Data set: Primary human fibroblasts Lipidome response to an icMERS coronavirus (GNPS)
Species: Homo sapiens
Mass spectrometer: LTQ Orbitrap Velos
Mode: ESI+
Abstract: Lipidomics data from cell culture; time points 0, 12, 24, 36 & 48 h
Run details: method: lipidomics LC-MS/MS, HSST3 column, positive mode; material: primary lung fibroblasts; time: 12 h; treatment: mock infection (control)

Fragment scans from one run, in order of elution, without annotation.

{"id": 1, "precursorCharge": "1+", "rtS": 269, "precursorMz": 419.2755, "x": [123.0413, 137.0568, 138.0648, 139.0722, 149.0224, 165.0877, 181.0826, 193.0819, 195.0983, 197.0775, 197.1137, 209.1137, 211.0928, 213.0516, 213.1087, 227.1247, 243.1326, 251.1595, 255.1191, 269.1336, 271.0960, 287.1413, 315.1641, 329.1563, 345.1267, 345.1561, 357.1630, 387.1675], "RelativeIntensity": [85, 74, 16, 21, 15, 49, 22, 16, 22, 78, 28, 100, 31, 35, 35, 23, 14, 20, 60, 21, 48, 18, 53, 19, 32, 13, 29, 14]}

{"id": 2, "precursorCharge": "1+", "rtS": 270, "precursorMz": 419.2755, "x": [127.1348, 137.0330, 179.1008, 195.0903, 197.1078, 211.1225, 213.1039, 227.1698, 255.1938, 269.0735, 271.0877, 275.1357, 285.1778, 287.0641, 293.1396, 309.2481, 315.2563, 327.2000, 329.2296, 345.2363, 347.2419, 359.2530, 361.3049, 385.2604, 387.3144, 389.2730, 401.2539, 402.3235], "RelativeIntensity": [22, 22, 11, 16, 39, 29, 41, 14, 32, 15, 57, 63, 17, 44, 31, 15, 39, 27, 19, 78, 20, 30, 23, 14, 100, 23, 93, 34]}

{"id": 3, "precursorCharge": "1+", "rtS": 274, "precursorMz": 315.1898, "x": [163.0721, 177.0877, 207.0980, 209.1136, 239.1243], "RelativeIntensity": [100, 17, 9, 9, 25]}

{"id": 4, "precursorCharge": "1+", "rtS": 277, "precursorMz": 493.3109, "x": [137.0321, 211.1158, 213.0649, 245.1643, 267.2305, 285.1122, 287.1871, 322.1477, 327.1653, 334.9727, 343.2331, 363.1955, 373.3352, 393.3209, 399.2089, 401.2727, 405.2886, 417.1718, 419.2487, 433.2948, 434.6625, 435.3709, 458.4329, 459.3829, 461.3387, 475.2946, 476.2780, 484.3989], "RelativeIntensity": [10, 9, 8, 8, 10, 15, 13, 8, 14, 9, 10, 14, 8, 10, 21, 12, 11, 32, 29, 25, 9, 60, 9, 10, 22, 100, 16, 11]}

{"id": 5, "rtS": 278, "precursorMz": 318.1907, "x": [97.1149, 99.0347, 101.0937, 113.0718, 125.1442, 141.1309, 153.1856, 155.1201, 157.0755, 165.1537, 169.1616, 171.1716, 183.1645, 187.2078, 201.2583, 229.9195, 241.1759, 243.0187, 255.1361, 258.2098, 260.2063, 265.2941, 269.2203, 273.2935, 283.1870, 286.0279, 300.3546, 301.2108], "RelativeIntensity": [3, 14, 4, 6, 10, 5, 2, 6, 27, 3, 4, 3, 3, 3, 4, 3, 3, 9, 2, 3, 4, 5, 3, 3, 13, 4, 25, 100]}

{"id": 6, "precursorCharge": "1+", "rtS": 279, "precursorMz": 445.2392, "x": [123.0323, 137.0092, 139.1658, 181.1387, 183.1732, 195.1101, 197.2152, 235.2454, 237.1812, 239.1284, 253.1490, 255.1483, 269.2263, 297.2187, 307.2472, 311.2718, 313.2190, 325.2521, 341.1813, 353.2430, 371.2743, 372.2775, 385.3734, 387.3576, 413.3907, 427.3118, 428.3481, 429.1748], "RelativeIntensity": [4, 7, 4, 17, 6, 35, 3, 3, 7, 8, 38, 6, 3, 4, 3, 21, 32, 3, 5, 3, 56, 3, 13, 4, 4, 9, 6, 100]}

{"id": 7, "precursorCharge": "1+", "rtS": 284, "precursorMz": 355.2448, "x": [165.0370, 195.1324, 209.1517, 241.1526, 247.2140, 267.1502, 277.1669, 285.1345, 295.1075, 297.2839, 309.2303, 319.2195, 323.2127, 337.1888], "RelativeIntensity": [7, 50, 4, 100, 2, 5, 15, 83, 4, 2, 6, 2, 11, 12]}

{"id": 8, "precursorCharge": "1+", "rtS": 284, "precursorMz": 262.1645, "x": [96.0532, 123.0808, 127.0800, 149.0593, 150.0623, 198.0092, 202.1324, 204.2363, 232.1402, 234.1570, 244.1321, 244.1668], "RelativeIntensity": [19, 31, 18, 100, 65, 17, 23, 22, 23, 64, 38, 29]}

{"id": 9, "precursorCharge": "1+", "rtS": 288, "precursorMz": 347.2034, "x": [137.1670, 151.1943, 153.0954, 155.1404, 173.0556, 183.1020, 229.2073, 233.2085, 237.2753, 243.2305, 257.2753, 263.2823, 266.2537, 269.1025, 271.2692, 273.1749, 275.2325, 284.1273, 285.2197, 287.1627, 289.2409, 301.2388, 304.2973, 311.2801, 312.1385, 315.2463, 329.2122, 330.2482], "RelativeIntensity": [6, 10, 5, 5, 6, 6, 6, 8, 6, 19, 6, 8, 5, 6, 6, 10, 23, 12, 8, 13, 14, 16, 14, 33, 8, 55, 100, 55]}

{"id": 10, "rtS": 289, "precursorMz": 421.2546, "x": [111.1044, 123.1272, 153.1473, 155.0818, 215.2125, 233.1234, 251.1031, 271.2444, 277.2202, 278.9986, 281.1372, 291.2056, 305.2870, 323.1135, 333.1847, 345.3326, 347.2337, 351.3541, 361.2356, 363.2307, 375.3205, 376.3254, 377.2975, 385.3651, 389.3017, 403.3025, 404.3004, 412.8714], "RelativeIntensity": [4, 5, 4, 7, 6, 5, 4, 8, 4, 6, 6, 5, 5, 5, 5, 16, 10, 7, 14, 36, 11, 100, 6, 12, 14, 53, 23, 9]}

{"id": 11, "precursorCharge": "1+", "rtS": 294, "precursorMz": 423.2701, "x": [123.0850, 157.1295, 171.1732, 181.1704, 193.2109, 213.1098, 215.0756, 251.2277, 291.1763, 323.1554, 329.1790, 335.2742, 347.2010, 348.1640, 349.2754, 353.2060, 363.3106, 364.1559, 365.2604, 366.1428, 377.3686, 378.4158, 379.2978, 387.3191, 391.2597, 404.3374, 405.2570, 414.7502], "RelativeIntensity": [6, 5, 3, 5, 3, 7, 10, 6, 3, 3, 10, 6, 100, 3, 6, 4, 15, 4, 69, 3, 4, 4, 4, 5, 14, 4, 41, 8]}

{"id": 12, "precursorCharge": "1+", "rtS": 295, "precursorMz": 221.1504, "x": [107.0609, 111.0144, 123.1056, 125.0915, 135.1292, 147.1098, 151.0845, 159.1628, 161.1570, 163.1407, 165.1926, 171.1690, 175.1865, 177.1349, 179.1313, 189.2344, 193.1885, 203.1038, 203.9547], "RelativeIntensity": [2, 7, 7, 9, 2, 6, 33, 3, 29, 14, 8, 12, 17, 6, 33, 3, 14, 100, 6]}

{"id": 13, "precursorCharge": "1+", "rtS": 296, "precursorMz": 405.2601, "x": [113.0769, 123.1253, 137.0989, 139.1217, 195.1204, 197.0353, 211.1147, 213.1173, 235.2633, 247.1530, 255.1928, 273.1427, 285.2491, 305.2756, 329.3385, 330.2773, 331.2834, 341.2474, 342.2447, 345.1876, 347.2894, 359.3616, 361.4377, 369.2686, 370.2792, 373.2702, 387.1679, 388.1664], "RelativeIntensity": [7, 8, 6, 7, 5, 15, 10, 5, 7, 6, 7, 5, 18, 6, 11, 6, 6, 8, 19, 25, 21, 8, 7, 10, 12, 17, 100, 51]}

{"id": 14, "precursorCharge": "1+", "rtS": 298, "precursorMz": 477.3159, "x": [123.0699, 195.0771, 197.1778, 211.1229, 227.1294, 251.1773, 255.0904, 269.1702, 271.1532, 285.1845, 291.0692, 295.2321, 327.2144, 329.1429, 345.0278, 365.2931, 367.3762, 383.3586, 389.0445, 400.3073, 401.3693, 403.2503, 417.3473, 419.2582, 445.3436, 459.2318, 460.2528, 468.7020], "RelativeIntensity": [12, 13, 19, 22, 13, 14, 44, 31, 47, 27, 13, 38, 15, 39, 31, 12, 15, 15, 19, 12, 38, 79, 22, 50, 42, 100, 76, 18]}

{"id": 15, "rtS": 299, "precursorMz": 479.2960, "x": [211.1190, 251.3147, 273.0863, 311.2412, 325.2173, 333.2772, 344.7580, 347.2723, 349.2171, 351.2688, 361.3200, 363.1873, 369.3206, 385.3606, 389.1361, 391.4226, 403.3442, 405.3018, 417.3205, 419.2536, 421.2257, 433.3605, 434.7451, 443.3128, 447.3951, 460.1099, 461.3031, 462.3911], "RelativeIntensity": [8, 14, 8, 10, 8, 9, 9, 11, 8, 12, 7, 14, 9, 17, 10, 13, 43, 16, 12, 35, 80, 11, 23, 16, 14, 8, 100, 33]}

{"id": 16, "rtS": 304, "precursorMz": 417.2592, "x": [123.0457, 169.1322, 197.1279, 211.0603, 213.0550, 225.1870, 253.2226, 255.1701, 269.1444, 285.2010, 287.1452, 311.1589, 329.1476, 342.1684, 343.2498, 345.2650, 356.9477, 359.2690, 371.3564, 372.2343, 381.2445, 382.3030, 385.2459, 387.3448, 398.1820, 399.2336, 400.1985, 408.8006], "RelativeIntensity": [13, 7, 11, 23, 10, 7, 8, 40, 15, 8, 9, 7, 100, 8, 32, 8, 15, 16, 9, 9, 9, 27, 42, 8, 10, 89, 47, 7]}

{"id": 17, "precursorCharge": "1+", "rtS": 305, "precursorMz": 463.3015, "x": [171.0768, 256.1988, 269.1940, 275.1578, 279.1350, 327.1867, 329.2654, 343.2056, 351.1344, 369.2411, 375.3072, 376.3781, 385.2945, 387.3535, 389.2772, 393.2682, 400.2971, 401.3077, 403.2113, 405.2661, 417.3051, 427.3475, 428.2484, 431.3172, 433.2948, 445.3754, 446.1630, 447.1602], "RelativeIntensity": [3, 3, 3, 3, 3, 3, 5, 3, 3, 13, 3, 5, 3, 6, 6, 3, 6, 6, 15, 24, 3, 3, 5, 23, 9, 37, 100, 5]}

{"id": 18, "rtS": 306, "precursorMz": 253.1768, "x": [123.0573, 151.0489, 183.0995, 193.1691, 195.1647, 207.1918, 211.1148, 217.1436, 221.1328, 235.1434, 236.2633], "RelativeIntensity": [2, 8, 100, 5, 6, 4, 3, 6, 21, 67, 3]}

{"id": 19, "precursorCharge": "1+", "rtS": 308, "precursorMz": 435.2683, "x": [98.9839, 139.0730, 143.1173, 151.0715, 155.1175, 183.0971, 195.0973, 208.9522, 209.1506, 210.9494, 212.9448, 221.1503, 233.1496, 248.2707, 265.1785, 281.1824, 293.1816, 305.1319, 327.0785, 376.2624, 414.0764], "RelativeIntensity": [100, 5, 81, 7, 8, 8, 7, 5, 8, 22, 8, 42, 30, 4, 5, 9, 29, 4, 4, 5, 3]}

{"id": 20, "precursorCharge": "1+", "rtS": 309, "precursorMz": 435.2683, "x": [143.1792, 183.1174, 209.1761, 212.9961, 215.1408, 221.1444, 253.2105, 255.1910, 265.2407, 267.1943, 281.2728, 293.2627, 321.0364, 322.9800, 324.0244, 324.9307, 347.2650, 359.2728, 361.3177, 365.3405, 371.3344, 375.3573, 377.3495, 399.3189, 403.3550, 405.2713, 417.2538, 418.2816], "RelativeIntensity": [13, 11, 7, 9, 11, 16, 17, 7, 39, 6, 32, 43, 13, 45, 8, 18, 10, 6, 9, 19, 17, 8, 24, 10, 65, 8, 100, 21]}

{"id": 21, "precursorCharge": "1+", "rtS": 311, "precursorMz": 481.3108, "x": [123.0177, 141.0369, 157.0698, 181.1472, 197.2271, 215.1393, 291.2668, 309.1519, 323.3422, 335.3032, 351.3040, 353.3063, 365.3294, 369.3376, 371.3917, 387.2316, 405.2785, 407.4062, 417.4209, 421.2422, 422.3225, 423.3128, 435.3957, 437.2724, 446.3839, 449.3689, 463.2854, 464.4327], "RelativeIntensity": [7, 3, 7, 6, 4, 7, 3, 3, 2, 3, 5, 3, 3, 5, 4, 14, 100, 3, 3, 9, 5, 78, 4, 3, 3, 5, 25, 4]}

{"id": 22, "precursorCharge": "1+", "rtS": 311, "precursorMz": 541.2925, "x": [151.0722, 163.0722, 165.0877, 177.0876, 195.0981, 207.0981, 209.1138, 239.1244, 241.1398, 271.1506, 283.1504, 285.1660, 315.1764, 541.2944], "RelativeIntensity": [6, 66, 8, 4, 100, 11, 6, 65, 5, 15, 5, 3, 4, 3]}

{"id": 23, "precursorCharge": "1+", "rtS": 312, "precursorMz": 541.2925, "x": [163.0940, 195.1271, 239.1169, 271.2099, 315.1843, 477.3240, 509.3663, 510.2905, 523.2908, 524.2289], "RelativeIntensity": [3, 5, 9, 11, 19, 5, 100, 2, 2, 4]}

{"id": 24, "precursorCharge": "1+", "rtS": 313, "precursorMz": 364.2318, "x": [97.0605, 99.0956, 101.1221, 113.1228, 123.0452, 137.1278, 157.0660, 169.1623, 247.2113, 248.1861, 266.2232, 271.2068, 287.1605, 292.3285, 294.1512, 301.3178, 304.2555, 305.2342, 306.2492, 318.3850, 319.3144, 320.2670, 323.2348, 328.3484, 329.2945, 332.3105, 346.1858, 347.2782], "RelativeIntensity": [14, 17, 7, 23, 21, 8, 15, 8, 14, 13, 10, 14, 16, 14, 7, 18, 16, 10, 8, 8, 17, 8, 7, 7, 33, 11, 100, 74]}

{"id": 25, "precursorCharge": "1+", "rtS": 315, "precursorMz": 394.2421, "x": [97.0247, 99.1021, 107.1135, 123.0446, 127.1126, 137.0794, 140.9955, 152.8912, 157.0863, 171.1721, 197.2445, 223.1307, 228.2234, 292.2787, 320.1500, 331.2240, 334.2693, 335.2394, 336.2531, 343.2551, 349.2354, 350.2631, 358.2523, 359.2706, 362.3154, 376.2414, 377.2649, 378.4588], "RelativeIntensity": [7, 5, 3, 8, 3, 3, 5, 3, 5, 3, 3, 5, 3, 7, 4, 5, 6, 4, 6, 3, 5, 3, 8, 9, 9, 56, 100, 7]}

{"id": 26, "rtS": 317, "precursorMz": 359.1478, "x": [91.0313, 96.9736, 104.9925, 108.9773, 123.0483, 127.0285, 128.9626, 145.0078, 195.0729, 201.0242, 219.0461, 231.0274, 249.0373, 251.0668, 267.0647, 270.2067, 271.1832, 313.2977, 327.2424, 341.1789, 342.2242], "RelativeIntensity": [19, 8, 4, 3, 3, 22, 4, 15, 3, 4, 10, 9, 36, 100, 56, 4, 3, 2, 3, 51, 6]}

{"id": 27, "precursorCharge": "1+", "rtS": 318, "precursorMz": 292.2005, "x": [115.1024, 123.0899, 125.0857, 131.1437, 151.9387, 164.1531, 185.1671, 200.0674, 209.1694, 217.1868, 218.2709, 221.2328, 222.1689, 222.8013, 231.0851, 232.1212, 234.2325, 236.2306, 256.1976, 257.2910, 260.2481, 264.0267, 274.3162, 275.2041, 275.8586, 277.0692, 278.8642, 283.8484], "RelativeIntensity": [8, 3, 4, 7, 3, 3, 4, 2, 34, 3, 7, 100, 46, 3, 3, 11, 3, 3, 5, 13, 7, 3, 59, 44, 2, 3, 2, 3]}

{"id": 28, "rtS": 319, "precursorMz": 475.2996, "x": [102.0911, 123.0413, 123.0794, 137.0569, 139.0725, 175.0938, 181.0828, 195.0985, 197.0780, 197.1129, 211.0936, 222.1090, 253.1392, 255.1185, 269.1351, 271.1128, 271.1527, 283.1518, 285.1290, 302.7713, 313.1633, 313.1979, 329.1569, 343.1736, 352.6718, 358.3670, 387.2052, 401.2165], "RelativeIntensity": [26, 100, 19, 69, 28, 18, 49, 54, 55, 41, 48, 17, 28, 76, 72, 48, 21, 41, 22, 18, 20, 29, 31, 31, 19, 19, 72, 33]}

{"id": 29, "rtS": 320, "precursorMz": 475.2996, "x": [195.1556, 229.1573, 253.1917, 255.1247, 265.2177, 267.1642, 269.2255, 271.2023, 285.2567, 287.2044, 313.2990, 327.2533, 329.2388, 343.3231, 371.3480, 380.3402, 381.2368, 387.2276, 398.3694, 401.3141, 415.1908, 417.3874, 427.3437, 439.1333, 440.3524, 443.2832, 457.3436, 458.2935], "RelativeIntensity": [15, 9, 20, 21, 10, 11, 21, 22, 13, 11, 14, 15, 13, 13, 10, 9, 10, 67, 13, 33, 28, 22, 10, 12, 26, 46, 100, 62]}

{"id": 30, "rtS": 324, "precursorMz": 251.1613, "x": [113.1471, 121.1422, 123.0492, 129.0594, 137.1112, 147.1082, 149.0745, 150.9918, 159.1335, 163.1306, 167.1015, 173.1305, 175.1017, 177.0648, 179.1248, 187.1129, 191.0779, 193.1199, 195.0928, 205.0985, 207.1639, 209.1124, 215.1639, 219.0653, 221.1588, 223.1785, 233.0831, 233.9697], "RelativeIntensity": [3, 3, 24, 5, 3, 3, 5, 11, 3, 3, 6, 3, 7, 3, 3, 7, 13, 10, 4, 13, 3, 20, 15, 3, 4, 6, 100, 6]}

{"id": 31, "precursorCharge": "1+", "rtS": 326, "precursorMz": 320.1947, "x": [111.0275, 113.1080, 115.1198, 123.1437, 125.0904, 153.1503, 157.0706, 158.9543, 169.0400, 181.1171, 195.1732, 227.2328, 236.2365, 237.2265, 246.1594, 257.3065, 262.2593, 267.3195, 274.2836, 275.2827, 283.2887, 285.3192, 288.2082, 292.3239, 301.3300, 302.2554, 303.2578, 304.3582], "RelativeIntensity": [5, 9, 5, 10, 5, 5, 7, 4, 6, 6, 14, 12, 4, 21, 16, 3, 3, 6, 8, 6, 4, 13, 4, 4, 10, 100, 79, 5]}

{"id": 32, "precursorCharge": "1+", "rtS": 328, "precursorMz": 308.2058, "x": [101.0594, 122.0961, 123.0805, 138.0904, 164.1063, 169.0860, 179.1056, 180.1118, 202.1581, 220.1657, 244.1685, 250.1080, 262.1840, 272.1617, 290.1740], "RelativeIntensity": [11, 6, 4, 3, 21, 3, 4, 3, 18, 2, 9, 3, 2, 3, 100]}

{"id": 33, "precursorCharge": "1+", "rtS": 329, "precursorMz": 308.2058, "x": [114.0208, 140.1735, 151.1910, 164.1448, 176.1423, 178.1859, 180.2069, 192.1825, 193.0403, 197.1864, 198.1616, 202.2305, 220.2072, 232.1907, 245.2946, 248.0885, 249.2022, 250.2233, 254.3073, 260.1831, 262.2009, 272.2462, 276.2339, 278.0825, 289.3627, 290.1919, 291.2248], "RelativeIntensity": [3, 3, 3, 9, 2, 2, 5, 2, 2, 2, 4, 2, 4, 3, 4, 5, 4, 3, 5, 4, 11, 3, 8, 3, 8, 100, 19]}

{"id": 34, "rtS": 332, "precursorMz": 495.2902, "x": [209.1421, 251.1440, 283.2953, 291.1822, 293.1459, 307.2319, 313.1795, 323.0713, 345.3148, 365.3155, 379.2823, 381.3079, 395.2667, 401.3939, 405.3055, 407.1968, 419.2773, 421.3787, 431.3440, 435.2282, 436.1961, 437.2716, 451.4160, 454.2617, 459.4778, 463.2608, 477.2685, 478.2183], "RelativeIntensity": [7, 11, 7, 9, 6, 6, 12, 13, 9, 11, 7, 6, 8, 9, 6, 13, 13, 12, 10, 46, 6, 55, 7, 8, 10, 29, 100, 8]}

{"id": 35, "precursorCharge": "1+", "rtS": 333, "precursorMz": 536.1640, "x": [147.0652, 149.0445, 167.0550, 221.0835, 223.0629, 225.0423, 239.0943, 281.0504, 299.0610, 309.2025, 326.9644, 341.0168, 344.9753, 355.0685, 359.0275, 415.0354, 503.1044], "RelativeIntensity": [2, 50, 16, 10, 10, 4, 6, 60, 100, 3, 4, 8, 21, 2, 15, 43, 2]}

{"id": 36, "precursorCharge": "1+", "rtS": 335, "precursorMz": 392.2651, "x": [97.0439, 99.1138, 101.0734, 111.0983, 113.0636, 141.0646, 149.0038, 150.0484, 157.0922, 167.1083, 169.0957, 171.1224, 262.2490, 279.2534, 280.2163, 289.1745, 290.2203, 292.1795, 307.3170, 315.2625, 329.2707, 334.3181, 341.2911, 357.2863, 360.3925, 373.3062, 374.2479, 375.3109], "RelativeIntensity": [9, 10, 6, 6, 23, 7, 23, 14, 11, 7, 8, 7, 9, 23, 28, 30, 20, 78, 12, 6, 12, 16, 8, 24, 8, 53, 100, 72]}

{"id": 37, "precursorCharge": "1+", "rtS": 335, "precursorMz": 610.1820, "x": [149.0444, 167.0550, 221.0835, 225.0420, 239.0940, 266.9977, 281.0504, 285.0088, 299.0609, 344.9753, 355.0687, 400.9833, 415.0351, 418.9940, 489.0519], "RelativeIntensity": [16, 5, 24, 2, 17, 3, 11, 29, 22, 5, 100, 10, 10, 8, 2]}

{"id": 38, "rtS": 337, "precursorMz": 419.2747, "x": [85.0943, 123.0398, 127.0891, 137.1027, 209.0992, 213.1776, 229.1686, 251.1806, 267.1155, 269.2375, 271.0800, 275.1006, 285.0435, 287.2402, 289.2233, 292.3355, 293.2279, 343.2731, 345.2120, 359.3069, 361.1895, 373.2511, 374.3401, 383.2400, 384.2079, 387.3120, 401.3572, 402.3464], "RelativeIntensity": [7, 8, 21, 8, 8, 7, 9, 10, 8, 7, 8, 41, 8, 7, 8, 16, 19, 19, 20, 19, 74, 12, 76, 16, 16, 31, 100, 32]}

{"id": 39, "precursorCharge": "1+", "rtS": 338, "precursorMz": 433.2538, "x": [98.9839, 111.0442, 123.0798, 127.0749, 139.0719, 151.0721, 155.0696, 173.0801, 208.9526, 210.9495, 217.1064, 221.1501, 233.1499, 265.1759], "RelativeIntensity": [100, 6, 3, 2, 3, 10, 47, 12, 4, 6, 8, 26, 11, 3]}

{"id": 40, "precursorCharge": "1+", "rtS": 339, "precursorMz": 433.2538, "x": [154.9925, 208.9512, 211.0331, 217.1866, 261.2576, 318.9467, 320.9241, 321.9426, 322.9028, 331.3646, 334.2404, 335.1793, 343.2251, 345.1964, 359.1642, 363.2850, 370.3308, 373.2468, 375.3562, 389.2388, 392.8808, 397.3391, 398.2232, 401.2995, 402.3913, 403.2715, 415.3286, 416.3125], "RelativeIntensity": [22, 11, 9, 10, 4, 11, 76, 9, 59, 7, 7, 4, 7, 13, 8, 4, 5, 12, 11, 30, 7, 10, 8, 52, 5, 100, 64, 50]}

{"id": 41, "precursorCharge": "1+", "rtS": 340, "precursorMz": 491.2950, "x": [229.2386, 265.2808, 271.1315, 285.2624, 309.2727, 341.1858, 343.1187, 359.2397, 361.2858, 371.2944, 403.2074, 415.3508, 417.2920, 427.2903, 431.3189, 433.3341, 445.3602, 455.3194, 456.3811, 457.2986, 459.3421, 461.4195, 463.1540, 466.8377, 473.2675, 474.2324, 482.8145, 483.4690], "RelativeIntensity": [17, 16, 13, 8, 18, 10, 7, 8, 9, 10, 25, 13, 7, 15, 24, 36, 9, 10, 10, 8, 72, 8, 8, 16, 87, 51, 100, 20]}

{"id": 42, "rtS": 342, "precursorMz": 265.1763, "x": [119.1117, 123.0758, 129.0939, 137.1117, 149.0289, 151.1498, 153.0541, 163.1651, 167.1844, 177.2190, 181.2025, 187.1408, 189.1755, 191.1650, 195.1188, 201.0444, 205.1758, 207.1333, 209.1642, 219.1258, 221.1800, 223.1485, 229.1239, 233.1171, 234.0992, 237.1266, 247.1186, 248.0993], "RelativeIntensity": [4, 5, 3, 6, 28, 3, 4, 3, 4, 3, 4, 3, 5, 5, 18, 5, 11, 11, 3, 15, 3, 9, 12, 60, 4, 9, 100, 3]}

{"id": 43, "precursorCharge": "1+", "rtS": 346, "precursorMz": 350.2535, "x": [101.1264, 139.1682, 169.0562, 207.1915, 210.1589, 220.2023, 232.2350, 236.1736, 248.1743, 250.3038, 266.2413, 271.1960, 276.2334, 287.2922, 288.2282, 290.2971, 292.2578, 294.2350, 296.2874, 304.2781, 305.2352, 308.2685, 309.1718, 314.3018, 315.2482, 318.1676, 332.2399, 333.2524], "RelativeIntensity": [5, 4, 4, 4, 3, 5, 4, 5, 7, 6, 11, 7, 4, 15, 4, 9, 26, 4, 4, 11, 6, 10, 4, 7, 15, 15, 100, 38]}

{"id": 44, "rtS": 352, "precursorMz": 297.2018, "x": [163.1421, 195.0939, 196.0856, 209.1555, 219.1590, 227.2217, 233.2126, 237.1531, 239.2112, 251.1576, 253.1938, 261.1984, 265.1747, 269.2710, 279.1550], "RelativeIntensity": [2, 5, 100, 2, 5, 3, 3, 5, 2, 8, 20, 7, 49, 3, 35]}

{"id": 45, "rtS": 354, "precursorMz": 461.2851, "x": [195.1132, 197.2253, 217.2166, 237.1863, 253.2336, 255.2035, 269.1812, 271.1301, 311.2719, 313.2209, 327.3047, 329.2707, 331.1898, 345.3026, 367.2887, 369.2843, 373.3299, 385.2703, 387.2682, 398.3426, 401.2210, 403.3632, 417.2458, 425.4512, 426.3470, 429.3837, 443.2851, 444.3714], "RelativeIntensity": [13, 12, 12, 10, 14, 39, 19, 25, 15, 28, 13, 23, 9, 38, 15, 13, 12, 12, 33, 12, 32, 27, 13, 13, 13, 43, 100, 60]}

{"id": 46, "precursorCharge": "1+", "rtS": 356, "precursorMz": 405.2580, "x": [211.1333, 243.1669, 254.0810, 259.2123, 275.0519, 285.1779, 292.0117, 303.0815, 311.3479, 317.3654, 319.3564, 331.3664, 342.2705, 343.1102, 345.2299, 347.1792, 359.2569, 360.1678, 361.1667, 363.2194, 369.2455, 370.3075, 371.4533, 373.2456, 374.1938, 387.2157, 388.1706, 396.7754], "RelativeIntensity": [5, 4, 6, 5, 5, 4, 6, 4, 4, 5, 4, 6, 6, 5, 19, 13, 19, 100, 7, 5, 8, 6, 5, 16, 5, 59, 66, 10]}

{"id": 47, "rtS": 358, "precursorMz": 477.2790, "x": [251.2158, 265.1761, 269.0946, 271.0510, 295.1961, 339.2802, 348.7821, 370.9328, 383.4071, 389.4325, 392.6509, 400.3174, 401.2411, 403.3436, 413.3109, 417.2346, 419.3196, 436.7985, 441.4913, 442.4178, 445.3314, 447.3263, 452.9108, 458.3918, 459.3256, 460.3859, 461.3581, 477.2746], "RelativeIntensity": [4, 6, 6, 4, 5, 6, 23, 8, 7, 4, 37, 4, 11, 6, 45, 10, 49, 89, 7, 5, 75, 100, 8, 6, 40, 27, 19, 18]}

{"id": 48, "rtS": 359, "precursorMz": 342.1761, "x": [91.0250, 219.1719, 220.1867, 235.1913, 236.1460, 255.1861, 258.1151, 265.2783, 266.2277, 267.2885, 268.2193, 279.2525, 282.2506, 283.1435, 284.2815, 285.2278, 286.2501, 296.2418, 297.1986, 298.2422, 300.1436, 306.3083, 307.2365, 310.2896, 312.2516, 314.2287, 324.1917, 325.1747], "RelativeIntensity": [8, 4, 9, 6, 7, 4, 6, 9, 6, 3, 5, 3, 5, 6, 6, 4, 4, 4, 13, 5, 5, 4, 17, 17, 4, 5, 60, 100]}

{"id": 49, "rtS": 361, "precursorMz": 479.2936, "x": [221.1990, 265.2704, 292.2343, 293.2086, 325.2438, 328.7110, 337.3330, 350.7130, 375.3223, 385.4278, 391.4759, 392.3310, 394.8305, 403.3551, 405.3141, 415.3010, 419.3342, 420.4059, 421.3968, 438.0971, 438.8730, 447.3273, 448.0824, 449.3871, 460.4088, 461.3564, 462.3022, 463.2999], "RelativeIntensity": [8, 11, 10, 7, 8, 10, 7, 14, 9, 9, 30, 100, 19, 18, 10, 52, 23, 9, 50, 11, 72, 85, 8, 9, 13, 63, 17, 14]}

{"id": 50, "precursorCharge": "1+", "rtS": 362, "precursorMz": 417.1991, "x": [149.0471, 155.1803, 181.2103, 184.9853, 195.1115, 218.2194, 256.1982, 264.1197, 269.2616, 287.2028, 313.1613, 315.1795, 329.2128, 340.3800, 353.2545, 354.9995, 357.4264, 359.3618, 371.3232, 372.1406, 373.0750, 381.3033, 382.3142, 385.2887, 398.3925, 399.3346, 400.3327, 408.8259], "RelativeIntensity": [10, 14, 23, 10, 21, 9, 9, 27, 10, 11, 10, 69, 34, 10, 14, 18, 22, 33, 10, 27, 10, 16, 26, 56, 22, 100, 60, 10]}

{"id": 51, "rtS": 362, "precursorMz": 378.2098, "x": [97.0647, 99.0441, 101.0590, 115.0756, 292.2010, 332.2324, 360.2270], "RelativeIntensity": [4, 4, 2, 2, 46, 6, 100]}
